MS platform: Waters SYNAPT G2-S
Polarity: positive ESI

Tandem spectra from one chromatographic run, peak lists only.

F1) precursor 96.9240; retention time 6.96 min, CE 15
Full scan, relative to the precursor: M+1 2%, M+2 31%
53.5940:100 95.0506:95 54.2775:57 88.8698:42 75.0810:39 80.6324:34

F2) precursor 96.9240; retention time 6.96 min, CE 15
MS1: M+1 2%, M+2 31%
58.2183:100

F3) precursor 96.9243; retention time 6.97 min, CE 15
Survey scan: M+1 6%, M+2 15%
60.9660:100 54.0372:90 75.0158:78 74.9743:53

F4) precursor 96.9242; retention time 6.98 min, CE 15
89.2224:100 81.1500:67 81.7222:54 77.3370:47 89.1668:42 81.4605:39 55.9851:32 85.5427:28 54.4878:25

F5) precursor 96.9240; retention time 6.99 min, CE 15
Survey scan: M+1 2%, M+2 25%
89.6109:100 79.3420:65 75.2792:50 56.6994:48 60.1220:47 67.5279:47 85.5356:41 88.0891:40 53.5729:37 78.8392:34 76.4650:31 64.7071:31 52.4379:29 52.0730:26 80.0868:26 91.3976:26

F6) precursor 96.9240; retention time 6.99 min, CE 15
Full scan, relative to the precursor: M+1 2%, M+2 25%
94.1781:100

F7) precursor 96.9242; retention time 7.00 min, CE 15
94.7739:100 66.7212:45 81.5029:45 59.0131:41 59.1524:35 71.3130:34 72.8104:34 73.6833:33 94.1791:31 73.5945:29

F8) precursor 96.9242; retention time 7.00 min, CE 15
79.7307:100 78.1650:70

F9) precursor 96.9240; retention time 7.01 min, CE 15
59.8393:100 54.7868:72 76.0204:64 77.5754:50 92.2467:45 80.7816:43 70.1428:39 50.1619:34 50.8589:34 90.6183:31 76.1474:26 69.6833:24 81.7162:24

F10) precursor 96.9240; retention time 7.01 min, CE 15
70.9707:100

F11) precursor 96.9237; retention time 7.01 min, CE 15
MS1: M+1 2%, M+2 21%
84.0402:100 76.2276:77 61.0975:75 79.9982:40 61.9708:33 68.7776:31

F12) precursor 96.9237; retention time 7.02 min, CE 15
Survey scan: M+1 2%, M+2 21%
94.5845:100

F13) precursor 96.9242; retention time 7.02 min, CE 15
88.9893:100 85.0583:53 93.4639:41 81.4665:33 87.3560:33 50.3330:32 83.3878:24 76.3484:24 63.2113:22

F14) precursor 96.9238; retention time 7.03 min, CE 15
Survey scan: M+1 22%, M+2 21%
87.4958:100 52.0025:81 68.7860:60 66.9462:53 94.2698:53 90.1496:51 52.4055:40 69.2135:30 70.4413:30 89.6791:28

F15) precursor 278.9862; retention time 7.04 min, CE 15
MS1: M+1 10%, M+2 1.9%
200.9692:100 278.9850:55 60.0922:31 170.9697:16 172.9827:16 154.0128:11 242.7775:11 182.9717:9 183.9722:8 109.9883:7 135.9558:7 172.7926:7 122.9010:6 182.9628:6 195.8013:6 132.8475:6 94.9714:5 180.7982:5

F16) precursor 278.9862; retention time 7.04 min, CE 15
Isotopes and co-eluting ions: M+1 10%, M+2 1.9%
200.9694:100 278.9874:85 201.9699:25 170.9710:13 129.0217:9 154.0191:8 157.8351:7 179.8099:7 151.8643:7 238.9115:6 132.9684:6 221.9355:5 133.8631:5 93.0346:5 172.7935:4 182.9711:4 217.9165:4 175.8044:4

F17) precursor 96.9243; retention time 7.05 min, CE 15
84.7634:100 67.0415:64 50.9837:44 90.7688:43 59.9165:39 67.2703:39 91.4531:38 80.2227:33 76.6954:28 66.7590:24

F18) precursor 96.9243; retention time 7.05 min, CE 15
61.1777:100 80.1840:96 89.0013:54

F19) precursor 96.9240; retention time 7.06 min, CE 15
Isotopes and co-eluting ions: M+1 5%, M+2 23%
58.9355:100 93.0818:49 66.9873:48 73.9006:34

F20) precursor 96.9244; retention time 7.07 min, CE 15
62.4596:100 95.1529:83 76.8141:81 68.9909:77 74.3679:65 87.8088:63 89.6357:35 51.2916:28

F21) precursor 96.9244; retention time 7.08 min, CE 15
94.3517:100

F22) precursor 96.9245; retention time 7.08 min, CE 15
63.9517:100 81.6229:71 80.2071:35 72.3704:33 72.2163:29 71.2515:28 79.9062:27 85.6468:23 67.6022:18 82.4569:17 76.6337:17 75.6068:14 51.6267:11 79.1356:11

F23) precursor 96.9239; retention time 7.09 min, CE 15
62.8140:100 58.8486:74 56.6495:72 59.8573:68 65.4212:54 50.9283:40 69.8740:38 92.4518:36 87.1303:34 87.2768:34 50.6322:30 80.5189:30

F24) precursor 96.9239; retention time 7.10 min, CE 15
74.0643:100

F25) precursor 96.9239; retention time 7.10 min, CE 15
55.3920:100 60.7257:67 62.1025:38 77.5027:36 68.1116:35 80.0228:35 69.5949:30 67.4837:28 60.2547:24 86.1166:21 84.8237:21 87.7523:21 84.3636:14 57.1189:14 76.5056:13 59.7682:9 76.7174:9 56.5626:9

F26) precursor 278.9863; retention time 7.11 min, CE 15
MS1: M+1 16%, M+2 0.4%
200.9705:100 278.9882:32 172.9842:20 182.9658:13 165.0761:11 170.9723:10 201.9678:9 149.8498:8 177.8391:8 172.9904:8 276.9884:8 220.7996:7 72.9121:6 171.1220:6 132.8526:6 153.0110:6 172.7926:6 200.7795:6

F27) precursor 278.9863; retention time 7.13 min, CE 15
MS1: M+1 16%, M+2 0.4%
201.0076:100 202.0114:41 177.8897:28 129.0468:24 171.0070:22 157.8587:20 128.0367:19 198.9066:18 154.0503:17 144.9525:14 122.9754:14 142.0442:13 180.8389:11 106.0458:9 194.8931:7 173.0188:6 167.9082:4 201.9692:4

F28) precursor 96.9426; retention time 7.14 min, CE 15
74.7327:100 53.2905:73 74.3446:47 84.9910:35 80.5384:26 87.2197:24 52.2288:21 53.3080:18 50.7480:15

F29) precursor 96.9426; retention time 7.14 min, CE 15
86.3975:100 94.8776:73

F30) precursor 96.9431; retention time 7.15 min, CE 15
94.1413:100 88.9346:73 88.6159:65 89.2699:56 67.3570:53 92.1138:51 69.5101:46 50.6740:40 52.5269:40 86.7947:40 57.2083:38 88.8540:37 58.7881:35 92.7517:33 68.8113:27

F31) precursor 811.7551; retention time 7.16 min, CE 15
804.5082:100 803.5253:87 798.8181:74 792.2678:69 131.1261:66 351.8335:54 806.2225:54 575.6190:53 770.2535:51 177.0395:50 660.3892:50 756.2551:45 735.0056:39 797.5794:39 799.4359:39 720.1871:37 122.0359:35 94.1134:35

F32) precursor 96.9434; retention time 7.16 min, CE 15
95.1932:100 78.4854:15

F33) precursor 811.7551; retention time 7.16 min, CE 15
71.8930:100 772.5002:78 433.9952:53 437.6882:53 764.4376:48 793.2269:41 735.8433:36 739.7434:35 586.2076:33 516.1964:32 642.2024:31 421.3539:30 551.7071:30 809.9254:29 618.7254:29 797.7701:28 608.1371:27 227.0593:26

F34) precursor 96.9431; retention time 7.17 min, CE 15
78.7674:100 67.9179:34 79.1463:31 56.1205:23 72.7241:23 63.8787:22 63.8866:21 86.0434:17 74.5025:13

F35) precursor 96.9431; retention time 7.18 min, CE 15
80.9565:100

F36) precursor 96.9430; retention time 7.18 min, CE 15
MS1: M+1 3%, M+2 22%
79.9366:100 50.0335:98 67.9522:65 70.9593:39 64.0787:30 81.9908:28

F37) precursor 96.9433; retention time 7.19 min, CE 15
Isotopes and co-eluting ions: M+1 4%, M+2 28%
94.4709:100 59.0849:26 83.2693:26 73.4003:25 51.7565:24 90.9608:18 72.1105:14 80.3540:14 93.2227:14 68.4192:13 57.2583:13 67.9629:11 81.2023:11 57.4532:9 59.3445:9

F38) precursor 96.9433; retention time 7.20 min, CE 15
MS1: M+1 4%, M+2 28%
51.1499:100

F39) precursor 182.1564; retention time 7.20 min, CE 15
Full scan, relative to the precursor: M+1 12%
125.8941:100 182.1603:52 117.0371:41 130.8405:32 50.0632:32 100.9383:29 141.8762:26 52.9440:23 57.0187:22 102.9107:19 116.9518:17 182.1544:17 151.8517:15 155.0540:14 69.8977:13 97.9492:13 93.0927:12 127.8675:11

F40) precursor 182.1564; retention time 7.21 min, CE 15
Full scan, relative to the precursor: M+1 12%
182.1561:100 100.0911:54 97.9510:36 71.9175:30 150.0870:25 83.0683:15 79.9730:13 142.8705:11 140.8717:11 99.0241:11 155.0846:9

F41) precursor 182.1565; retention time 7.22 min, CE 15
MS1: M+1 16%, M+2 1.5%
182.1581:100 50.0182:73 154.0367:63 128.9455:51 88.8787:46 97.9524:42 97.9486:42 64.0180:39 86.9887:34 99.9505:34 60.9958:32 155.8258:31 100.0931:29 82.0219:24 98.9457:24 126.8724:19 98.1275:18 79.8752:17

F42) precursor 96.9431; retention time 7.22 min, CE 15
95.8541:100

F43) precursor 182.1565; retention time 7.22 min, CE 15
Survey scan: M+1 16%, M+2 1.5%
182.1582:100 178.3314:66 100.0947:38 98.9433:24 80.4541:17

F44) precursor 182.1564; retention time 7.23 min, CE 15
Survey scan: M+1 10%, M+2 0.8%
182.1548:100 167.0415:38 50.0541:36 98.9444:35 60.9734:23 50.0145:21 97.9489:18 86.0627:12 74.9386:11 114.1448:10 138.9263:10 83.0723:9 98.9523:8 162.1749:8 176.1435:8 115.0074:6

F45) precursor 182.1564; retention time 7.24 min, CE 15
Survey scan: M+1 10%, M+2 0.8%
182.1555:100 55.0444:38 161.8810:35 100.9361:26 83.0714:21 143.0451:19 124.9249:18 100.0934:16 157.0616:13

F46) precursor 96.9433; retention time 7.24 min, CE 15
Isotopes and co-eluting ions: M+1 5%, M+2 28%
79.6172:100

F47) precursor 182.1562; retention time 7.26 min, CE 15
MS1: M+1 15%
182.1575:100 97.9482:45 83.0705:25 141.9309:18 156.0499:14 140.9313:12 138.0294:12

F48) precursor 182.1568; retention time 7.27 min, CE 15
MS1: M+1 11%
65.0732:100 65.9591:73 86.0845:49 100.9471:36 161.1971:33 114.1522:28 159.0438:28 131.9559:28 118.0818:27 105.1167:26 168.0411:22 79.0155:18 94.0141:18 100.9417:17 164.1401:16

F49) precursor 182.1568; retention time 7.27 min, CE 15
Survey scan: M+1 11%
182.1568:100 83.0703:63 101.9313:51 164.0653:49 108.0605:41 100.9121:26 128.0266:23 136.8642:21 143.1818:19

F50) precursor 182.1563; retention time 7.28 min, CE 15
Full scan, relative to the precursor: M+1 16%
182.1573:100 53.0824:42 92.9577:40 141.0442:36 100.9378:28 100.0948:26 115.9849:26 150.1700:23 73.0282:22 122.9275:22 57.9716:21 98.9436:18 97.9483:18 96.0629:16 180.1624:15 56.0714:14 100.9347:12

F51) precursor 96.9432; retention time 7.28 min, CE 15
51.7833:100 52.2705:18 81.9626:18

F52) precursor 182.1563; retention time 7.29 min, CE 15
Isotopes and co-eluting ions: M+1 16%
56.8934:100 182.1567:71 98.9419:41 134.8941:41 163.8882:24 100.1118:16 110.0063:15 130.8989:14 84.9435:11 171.8793:11

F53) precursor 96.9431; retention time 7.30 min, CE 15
76.8972:100 84.8147:41

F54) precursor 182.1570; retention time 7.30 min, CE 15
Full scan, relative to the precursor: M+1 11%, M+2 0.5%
83.0685:100 100.0969:42 98.9415:39 122.9254:34 182.1583:25 169.0566:23

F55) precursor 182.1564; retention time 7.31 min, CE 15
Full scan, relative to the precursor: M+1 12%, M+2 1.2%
52.9291:100 97.9500:35 83.0710:34 85.9372:20 60.0804:18 168.1482:18 123.8744:18 59.9440:13 156.0499:11 170.0554:11 99.1358:10 99.9487:10 118.1520:10

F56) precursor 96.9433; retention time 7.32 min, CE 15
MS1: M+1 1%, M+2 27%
83.3619:100

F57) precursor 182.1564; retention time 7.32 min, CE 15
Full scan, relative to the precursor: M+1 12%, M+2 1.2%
182.1563:100 124.0738:87 140.0125:22 144.8730:15 171.0722:10 98.9677:9 55.0444:9 98.9436:9 96.9452:8

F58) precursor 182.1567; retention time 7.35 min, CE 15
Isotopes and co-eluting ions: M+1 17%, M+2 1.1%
182.1572:100 101.0964:51 168.0395:41 82.0259:32 100.9353:25 140.0199:25

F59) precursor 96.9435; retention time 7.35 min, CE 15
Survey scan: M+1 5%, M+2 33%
73.5914:100

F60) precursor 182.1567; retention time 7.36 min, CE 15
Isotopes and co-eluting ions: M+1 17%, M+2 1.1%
182.1572:100 155.0869:40 97.9505:28 111.9489:24 168.0451:14 83.0693:8

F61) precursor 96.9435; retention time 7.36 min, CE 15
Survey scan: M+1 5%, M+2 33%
80.6404:100

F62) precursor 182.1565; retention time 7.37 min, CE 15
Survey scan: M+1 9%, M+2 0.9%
116.0761:100 117.8611:96 151.1244:93 100.9164:90 100.9901:79 160.8834:78 85.9082:71 143.8727:57 152.0343:53 116.9909:51 100.0947:47 142.0452:46 171.9429:35 83.0019:32 161.0955:31 101.9345:25 145.1337:25 71.9279:22

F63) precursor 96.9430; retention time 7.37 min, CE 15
84.5871:100

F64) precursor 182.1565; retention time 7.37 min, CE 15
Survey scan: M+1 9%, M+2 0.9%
164.8209:100 171.9630:52 140.0138:29 182.1546:27 143.9551:23 150.8884:22 177.0234:19 98.1166:16 127.8729:16 82.0507:14 97.9494:14

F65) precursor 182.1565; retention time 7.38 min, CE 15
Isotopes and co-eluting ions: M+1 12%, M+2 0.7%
109.9388:100 179.8053:69 182.1567:65 114.0266:61 58.9170:46 122.0444:35 131.9897:29 150.9503:29 100.0940:21 173.8971:18 172.0944:18 85.8674:16 133.0980:16 100.9361:14 55.0687:13 151.0389:12 168.1935:10

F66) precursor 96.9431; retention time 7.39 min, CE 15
65.1020:100 65.7312:87 62.2589:58

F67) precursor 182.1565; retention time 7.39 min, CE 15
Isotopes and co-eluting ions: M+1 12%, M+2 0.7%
100.9438:100 128.0380:69 83.0700:64 100.9120:56 125.8712:55 171.8220:52 143.8704:50 97.9505:47 63.0674:39 165.0730:38 99.9494:33

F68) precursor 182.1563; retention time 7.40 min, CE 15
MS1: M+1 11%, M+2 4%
60.0724:100 111.1152:34 135.9633:22 124.0684:22 110.0806:19 134.8237:19 153.0424:18 88.9677:17 139.9151:17 101.9309:15 97.9505:13 97.8877:13 160.8736:12 65.9599:11 99.0110:11 115.9435:11 141.0656:11 54.0810:10

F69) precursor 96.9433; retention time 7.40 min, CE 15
50.0474:100 71.6674:64

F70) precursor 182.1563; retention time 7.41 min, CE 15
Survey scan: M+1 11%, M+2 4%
153.0333:100 145.8791:89 142.1332:70 114.9486:59 122.9192:49 182.1602:49 96.9439:46

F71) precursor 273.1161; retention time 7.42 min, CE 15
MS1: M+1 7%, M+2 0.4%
273.1183:100 222.2603:40 54.0260:35 50.0428:33 138.1192:31 180.2158:27 122.1498:22 164.8955:16 181.7858:14 127.8412:14 193.8716:14 77.9153:13 105.9366:13 233.0617:13 133.8883:12 227.8415:12 114.9859:11 142.9426:11

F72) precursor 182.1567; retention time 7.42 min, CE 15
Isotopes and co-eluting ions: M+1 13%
113.9574:100 97.9506:78 120.8422:78 81.0198:67 143.9556:55 112.0553:43 140.8703:39 82.0513:36 122.1358:30 99.9413:29 100.0921:29 101.9428:22

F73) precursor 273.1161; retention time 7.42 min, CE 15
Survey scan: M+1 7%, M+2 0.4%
273.1153:100 155.1353:25 146.8940:9 244.8948:8 155.8094:8 215.9910:5 120.9295:5 149.8942:4 157.8589:4 150.8830:4 133.8883:3 215.1100:3

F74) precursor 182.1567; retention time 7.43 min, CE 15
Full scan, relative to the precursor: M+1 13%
182.1563:100 100.9140:24 97.9505:22 143.8686:16 171.0753:12
